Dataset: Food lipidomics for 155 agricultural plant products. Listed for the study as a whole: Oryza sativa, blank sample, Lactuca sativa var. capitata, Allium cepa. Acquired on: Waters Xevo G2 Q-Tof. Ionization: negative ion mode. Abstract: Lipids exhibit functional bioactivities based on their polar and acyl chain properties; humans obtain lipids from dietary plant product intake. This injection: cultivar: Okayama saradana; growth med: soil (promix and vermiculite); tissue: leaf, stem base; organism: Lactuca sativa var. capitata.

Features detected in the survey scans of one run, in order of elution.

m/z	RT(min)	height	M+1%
485.284	11.87	1.7e2	-
694.447	11.87	3.4e2	-
110.045	11.87	1.7e2	-
180.842	11.88	5.7e2	-
158.973	11.88	2.5e2	-
231.935	11.88	2.2e2	-
123.057	11.89	2.5e2	-
146.964	11.89	2.1e2	-
199.803	11.89	1.5e2	-
197.803	11.89	2.1e2	-
158.978	11.90	4.6e2	-
187.945	11.90	3.7e2	-
106.041	11.90	2.6e2	-
219.842	11.90	1.7e2	-
100.935	11.90	6.7e2	-
696.471	11.90	5.1e2	63
113.035	11.90	1.7e2	-
106.037	11.91	1.7e2	-
729.423	11.91	3.3e2	-
112.986	11.91	2.2e2	-
669.452	11.92	3.9e2	-
937.540	11.92	2.3e2	-
124.051	11.92	1.7e2	-
182.838	11.93	1.9e2	-
195.809	11.94	1.8e2	-
672.464	11.95	3.8e2	-
322.711	11.95	2.5e2	-
698.485	11.95	2.2e2	-
937.532	11.95	2.0e2	-
142.881	11.96	3.1e2	-
112.998	11.96	1.6e2	-
951.498	11.96	1.5e2	-
697.481	11.97	5.0e2	-
137.038	11.97	1.8e2	-
741.462	11.98	1.5e2	-
124.049	11.99	1.9e2	-
146.968	11.99	1.7e2	-
952.512	11.99	1.5e2	-
672.470	11.99	3.8e2	-
148.050	11.99	2.2e2	-
